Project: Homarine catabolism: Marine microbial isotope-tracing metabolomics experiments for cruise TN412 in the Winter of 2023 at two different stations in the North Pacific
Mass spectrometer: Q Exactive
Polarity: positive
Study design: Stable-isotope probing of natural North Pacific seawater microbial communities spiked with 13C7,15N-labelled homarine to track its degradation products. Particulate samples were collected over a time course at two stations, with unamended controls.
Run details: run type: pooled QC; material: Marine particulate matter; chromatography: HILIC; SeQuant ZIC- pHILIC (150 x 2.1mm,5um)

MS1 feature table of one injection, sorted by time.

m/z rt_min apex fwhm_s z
112.051 18.76 3.7e4 4 -
82.538 18.79 2.2e5 39 -
77.039 18.79 6.4e4 60 -
62.061 18.81 2.3e5 75 -
103.087 18.82 5.7e4 11 -
112.062 18.87 6.1e4 26 -
95.050 18.89 2.1e5 15 -
112.051 18.90 3.2e4 24 -
177.055 18.92 4.7e4 126 -
187.108 18.93 3.6e4 59 -
95.050 18.98 2.4e5 6 -
94.546 18.98 7.9e4 15 -
123.056 18.99 4.1e4 78 -
320.929 19.04 3.8e4 15 -
405.857 19.06 3.1e4 13 -
95.050 19.07 2.1e5 6 -
303.902 19.09 1.4e5 13 -
321.913 19.09 6.0e4 9 -
347.867 19.09 3.8e4 12 -
448.952 19.09 3.6e4 12 -
406.891 19.09 3.4e4 12 -
262.888 19.10 2.1e5 12 -
274.960 19.10 1.2e5 11 -
325.885 19.10 9.5e4 11 -
344.929 19.10 9.3e4 10 1
284.870 19.10 5.5e4 13 -
123.067 19.10 5.2e4 206 -
360.907 19.13 4.3e4 11 -
366.911 19.13 3.9e4 13 -
259.937 19.13 3.3e4 7 -
137.984 19.15 5.4e4 62 -
223.097 19.15 4.4e4 114 -
104.071 19.17 3.2e5 42 -
95.044 19.21 1.0e5 367 -
101.028 19.26 3.0e4 12 -
83.537 19.27 5.5e4 41 -
94.546 19.34 6.4e4 17 -
77.039 19.34 5.6e4 4 -
142.004 19.34 2.9e4 35 -
130.098 19.37 3.1e4 25 -
95.050 19.40 2.3e5 21 -
82.538 19.43 2.1e5 7 -
176.116 19.46 6.1e4 23 -
88.076 19.48 2.6e5 34 -
94.547 19.49 5.0e4 19 -
123.117 19.55 3.0e4 46 -
112.062 19.57 1.2e5 12 -
97.040 19.57 5.6e4 18 -
159.022 19.57 3.0e4 11 -
96.056 19.58 3.8e4 29 -
111.067 19.60 4.1e4 75 -
100.076 19.66 1.5e5 138 -
77.039 19.68 6.9e4 24 -
95.050 19.69 2.7e5 18 -
94.546 19.74 7.0e4 10 -
83.018 19.74 3.9e4 65 -
92.037 19.75 2.0e5 158 -
94.066 19.77 5.4e4 347 -
83.061 19.79 2.2e5 12 -
114.956 19.80 8.7e4 209 -
77.039 19.80 6.4e4 15 -
112.051 19.80 3.8e4 54 -
82.538 19.82 2.3e5 32 -
62.061 19.82 2.1e5 78 -
122.007 19.83 3.2e5 149 -
104.071 19.83 3.0e5 44 -
216.095 19.83 6.8e4 238 -
239.985 19.85 7.1e4 298 -
223.987 19.85 6.8e4 317 -
337.900 19.86 4.3e4 17 -
94.546 19.94 6.2e4 14 -
119.069 19.96 1.6e5 647 -
95.050 19.97 2.9e5 28 -
345.916 19.97 3.1e4 72 -
87.092 19.99 4.4e4 85 -
60.045 20.00 2.3e5 107 -
88.076 20.04 2.4e5 8 -
96.089 20.11 8.3e4 171 -
94.546 20.13 6.1e4 17 -
244.935 20.16 9.3e4 204 1
88.076 20.21 2.4e5 14 -
101.028 20.23 2.9e4 35 -
82.538 20.24 2.3e5 57 -
102.034 20.29 4.9e4 57 -
134.999 20.30 3.2e4 46 -
94.546 20.32 6.7e4 4 -
123.055 20.32 4.0e4 15 -
95.050 20.33 2.5e5 4 -
198.008 20.38 5.8e4 312 -
83.061 20.41 2.6e5 43 -
95.050 20.41 2.3e5 4 -
94.546 20.43 7.5e4 24 -
60.058 20.49 4.5e4 31 -
95.050 20.54 2.3e5 12 -
77.039 20.54 6.0e4 32 -
104.071 20.60 2.8e5 21 -
94.546 20.63 6.5e4 20 -
60.058 20.68 3.7e4 20 -
123.056 20.71 3.0e4 7 -
95.050 20.77 2.5e5 12 -
94.546 20.86 5.7e4 13 -
95.050 20.97 2.4e5 11 -
124.004 20.97 6.3e4 138 -
122.970 20.97 3.1e4 46 -
103.087 20.99 6.4e4 7 -
101.026 21.02 1.0e5 7 -
101.028 21.02 3.0e4 29 -
74.061 21.03 2.6e5 30 -
143.040 21.08 6.4e4 141 -
95.050 21.14 2.4e5 8 -
94.546 21.16 6.7e4 18 -
222.953 21.16 5.6e4 231 -
94.547 21.21 5.3e4 23 -
96.081 21.25 4.1e4 151 -
119.082 21.27 3.3e4 28 -
104.071 21.33 2.8e5 63 -
137.984 21.33 5.6e4 60 -
95.050 21.35 2.5e5 12 -
62.061 21.38 1.9e5 168 -
94.546 21.41 7.1e4 17 -
95.050 21.42 2.4e5 6 -
94.547 21.42 4.5e4 7 -
125.082 21.52 5.9e4 95 -
267.977 21.53 3.8e4 138 -
83.061 21.55 2.8e5 65 1
100.076 21.61 1.5e5 93 -
96.045 21.61 5.5e4 16 -
96.056 21.61 5.1e4 16 -
159.022 21.61 4.4e4 4 -
120.056 21.61 3.5e4 48 -
112.062 21.63 1.1e5 14 -
94.546 21.63 6.5e4 15 -
97.040 21.63 5.4e4 43 -
70.066 21.64 7.6e4 44 -
108.056 21.64 4.2e4 126 -
88.076 21.66 2.9e5 247 -
80.050 21.67 7.9e4 372 -
142.004 21.67 3.8e4 10 -
123.067 21.69 4.6e4 16 -
139.988 21.69 3.2e4 40 -
181.122 21.69 2.9e4 36 -
123.055 21.70 4.7e4 166 -
95.050 21.75 3.2e5 20 -
83.061 21.75 2.4e5 8 -
112.051 21.75 4.5e4 40 -
122.007 21.77 3.0e5 15 -
94.546 21.80 5.7e4 13 -
86.061 21.84 1.3e5 425 -
111.067 21.87 4.6e4 114 -
176.093 21.87 4.1e4 113 -
145.108 21.87 3.6e4 31 -
122.007 21.91 2.9e5 5 -
118.087 21.92 3.2e5 43 -
77.039 21.94 7.4e4 71 -
94.546 22.00 7.3e4 19 -
83.061 22.01 2.7e5 31 -
60.045 22.03 2.5e5 112 -
91.055 22.12 6.5e4 55 -
94.546 22.14 5.9e4 17 -
122.007 22.15 3.2e5 22 -
115.095 22.17 5.7e4 225 -
123.067 22.20 5.4e4 76 -
196.974 22.20 3.7e4 54 -
87.056 22.23 6.2e4 119 -
140.004 22.29 1.1e5 37 -
260.912 22.29 4.8e4 47 -
84.056 22.32 1.6e5 228 -
124.087 22.34 1.4e5 128 -
125.082 22.34 5.7e4 24 -
126.066 22.34 5.6e4 171 -
112.051 22.36 4.6e4 64 -
152.082 22.39 4.3e4 44 -
284.927 22.42 4.0e4 66 -
95.050 22.43 2.9e5 5 -
101.028 22.43 3.1e4 8 -
140.082 22.46 7.2e4 104 -
85.077 22.50 1.8e5 15 -
228.196 22.50 9.9e4 570 -
119.082 22.50 5.5e4 7 -
122.072 22.51 9.7e4 191 -
136.950 22.51 3.2e4 21 -
95.050 22.54 3.2e5 15 -
122.007 22.54 2.9e5 8 -
94.546 22.62 6.0e4 14 -
136.087 22.67 4.1e4 48 -
122.007 22.68 3.0e5 53 -
110.072 22.68 1.4e5 180 -
149.082 22.68 3.7e4 94 -
74.061 22.71 3.2e5 84 -
60.045 22.71 2.7e5 14 -
111.056 22.71 8.9e4 161 -
136.087 22.71 3.5e4 35 -
83.061 22.73 2.4e5 29 1
152.047 22.76 5.0e4 82 -
125.082 22.77 5.8e4 65 -
94.546 22.79 6.0e4 26 -
143.055 22.79 3.2e4 49 -
80.980 22.82 4.5e4 85 -
91.055 22.84 6.1e4 31 -
103.051 22.85 5.2e4 54 -
233.981 22.87 3.4e4 13 -
73.077 22.93 1.3e5 6 -
62.982 22.93 7.4e4 200 -
100.087 22.93 4.8e4 4 -
271.008 22.93 3.2e4 44 -
104.071 22.95 3.0e5 30 -
82.538 22.96 3.0e5 15 -
120.024 23.01 6.0e4 20 -
75.056 23.04 3.1e5 12 -
83.061 23.04 1.9e5 22 -
143.030 23.07 1.3e5 27 -
83.536 23.07 5.0e4 27 -
94.546 23.12 7.9e4 29 -
241.019 23.12 7.4e4 55 -
314.998 23.12 5.1e4 38 -
200.042 23.12 3.4e4 60 -
239.022 23.13 1.5e5 71 -
199.042 23.13 1.3e5 95 -
231.983 23.13 1.2e5 75 -
112.062 23.13 1.1e5 15 -
318.112 23.13 8.5e4 105 1
240.022 23.13 6.9e4 70 -
314.002 23.13 5.0e4 48 -
96.045 23.13 4.8e4 26 -
201.039 23.13 3.9e4 48 -
60.045 23.15 3.2e5 19 -
188.923 23.15 4.4e4 25 -
191.957 23.15 3.8e4 82 -
232.984 23.15 3.3e4 53 -
173.993 23.16 9.6e4 95 -
158.015 23.18 2.9e5 97 -
225.021 23.18 1.8e5 103 -
183.029 23.18 1.5e5 97 -
77.039 23.18 8.8e4 50 -
216.006 23.18 7.6e4 78 -
171.959 23.18 4.2e4 86 -
217.006 23.18 3.1e4 59 -
75.056 23.19 2.7e5 6 -
313.000 23.19 1.3e5 96 -
182.031 23.19 1.3e5 108 -
227.018 23.19 6.0e4 62 -
259.148 23.21 1.1e5 94 -
95.061 23.21 5.6e4 19 -
132.966 23.23 1.5e5 35 -
182.024 23.23 5.8e4 76 -
69.045 23.23 5.6e4 18 -
284.988 23.24 4.4e4 91 -
414.981 23.24 3.8e4 27 -
75.056 23.27 2.6e5 4 -
140.004 23.27 2.0e5 58 -
61.048 23.27 3.5e4 62 -
102.022 23.32 3.2e5 43 -
218.003 23.32 3.4e4 27 -
160.013 23.33 8.9e4 97 -
192.954 23.33 4.1e4 31 -
240.998 23.35 6.0e4 95 -
94.546 23.35 5.8e4 17 -
144.031 23.35 3.4e4 62 -
142.052 23.36 2.5e5 552 -
168.044 23.36 6.0e4 96 -
60.064 23.36 3.3e4 24 -
113.109 23.38 5.1e4 5 -
98.995 23.38 4.9e4 115 -
84.056 23.41 1.9e5 79 -
69.045 23.44 5.1e4 20 -
132.966 23.46 1.5e5 4 -
143.040 23.46 9.0e4 148 -
94.546 23.46 5.1e4 16 -
142.054 23.47 7.3e4 287 -
226.022 23.47 5.3e4 86 -
126.066 23.49 5.2e4 5 -
88.024 23.49 3.0e4 7 -
116.002 23.50 2.0e5 63 -
208.967 23.52 4.1e4 70 -
206.934 23.54 3.5e4 62 -
184.057 23.54 3.0e4 23 -
83.061 23.55 1.6e5 26 -
112.087 23.55 7.6e4 5 -
85.077 23.57 3.2e5 5 -
126.041 23.57 6.2e4 541 -
126.103 23.57 5.7e4 14 -
203.007 23.57 3.4e4 57 -
130.098 23.57 2.9e4 19 -
190.957 23.58 1.2e5 94 -
102.013 23.58 3.6e4 62 -
116.989 23.61 8.5e4 62 -
214.971 23.61 8.1e4 92 -
216.969 23.61 3.4e4 25 -
116.002 23.63 2.2e5 7 -
159.008 23.63 3.8e4 89 -
122.007 23.64 2.9e5 15 -
182.078 23.64 4.1e4 73 -
88.024 23.67 3.8e4 12 -
140.997 23.69 9.5e4 95 -
119.040 23.69 6.7e4 90 -
176.026 23.69 6.4e4 85 -
98.991 23.69 3.0e4 7 -
77.039 23.71 1.3e5 41 -
99.971 23.71 4.3e4 44 -
60.065 23.71 3.0e4 60 -
122.007 23.72 3.0e5 4 -
142.002 23.74 4.0e4 68 -
196.961 23.74 3.9e4 97 -
145.028 23.74 3.5e4 54 -
143.030 23.75 1.8e5 88 -
125.020 23.75 7.9e4 99 -
120.033 23.77 6.8e4 45 -
99.041 23.80 3.7e4 45 -
122.007 23.83 3.0e5 11 -
95.086 23.83 2.2e5 65 -
130.933 23.83 9.2e4 95 -
120.033 23.83 6.9e4 21 -
140.004 23.84 1.5e5 24 -
134.999 23.84 1.4e5 70 -
134.964 23.84 3.5e4 55 -
102.029 23.84 3.0e4 39 -
101.985 23.86 5.3e4 105 -
91.055 23.86 5.0e4 62 -
98.991 23.86 3.7e4 6 -
192.990 23.87 3.1e4 42 -
84.056 23.89 1.9e5 12 -
132.966 23.91 2.2e5 54 -
120.024 23.91 9.2e4 73 -
88.024 23.91 4.3e4 17 -
102.034 23.92 5.8e4 8 -
151.112 23.94 2.9e4 57 -
99.532 23.95 1.0e5 73 -
98.991 23.97 4.1e4 14 -
230.949 23.97 3.0e4 55 -
114.067 23.98 5.9e4 17 -
69.045 23.98 5.5e4 20 -
118.986 23.98 3.1e4 42 -
128.019 23.98 2.9e4 59 -
104.071 24.00 2.1e5 57 -
114.956 24.00 1.5e5 92 -
269.011 24.00 9.2e4 93 -
71.030 24.00 5.9e4 30 -
142.004 24.00 5.1e4 40 -
104.908 24.00 4.0e4 76 -
150.977 24.00 3.1e4 39 -
119.036 24.01 6.8e4 73 -
252.931 24.01 3.0e4 28 -
129.091 24.03 3.1e4 52 -
136.997 24.06 4.2e4 42 -
212.938 24.09 8.4e4 107 -
159.016 24.09 8.0e4 87 -
151.035 24.09 5.8e4 41 -
142.004 24.12 5.3e4 8 -
116.002 24.14 2.3e5 40 -
154.948 24.14 1.2e5 70 -
159.062 24.14 3.6e4 54 -
158.154 24.14 3.3e4 35 -
138.066 24.15 6.1e4 53 -
88.024 24.15 4.6e4 10 -
215.972 24.15 3.4e4 25 -
271.008 24.17 3.0e4 9 -
120.033 24.18 7.3e4 26 -
98.991 24.18 4.2e4 6 -
103.087 24.20 2.6e5 10 -
101.071 24.21 2.6e5 27 -
119.082 24.21 2.1e5 8 -
105.045 24.21 7.4e4 64 -
136.000 24.21 3.7e4 55 -
144.077 24.21 3.7e4 31 -
143.107 24.21 3.5e4 64 -
228.069 24.23 2.2e5 248 -
140.004 24.23 1.1e5 8 -
239.964 24.23 4.2e4 27 -
172.959 24.24 4.2e4 37 -
278.910 24.24 3.0e4 45 -
103.087 24.26 2.8e5 9 -
84.056 24.26 2.3e5 26 -
102.055 24.26 5.9e4 39 -
94.546 24.26 5.6e4 6 -
236.953 24.27 8.8e4 57 -
238.951 24.27 3.8e4 31 -
237.954 24.29 5.0e4 22 -
109.102 24.29 4.7e4 43 -
303.926 24.29 3.2e4 18 -
120.973 24.30 2.6e5 13 -
178.963 24.30 1.0e5 26 -
222.953 24.30 7.6e4 32 -
88.024 24.30 4.1e4 16 -
220.920 24.32 1.5e5 28 -
165.067 24.32 7.4e4 17 -
302.925 24.32 6.0e4 18 -
112.051 24.32 4.6e4 34 -
236.897 24.32 3.0e4 22 -
368.897 24.33 4.4e4 12 -
127.075 24.33 3.3e4 15 -
111.056 24.35 8.0e4 97 -
196.974 24.35 6.3e4 26 -
304.923 24.37 3.0e4 13 -
129.066 24.38 4.0e4 48 -
98.991 24.40 6.3e4 11 -
288.924 24.40 3.3e4 20 -
204.942 24.40 3.1e4 26 -
260.912 24.41 1.1e5 18 -
157.122 24.41 3.4e4 16 -
310.906 24.41 3.0e4 19 -
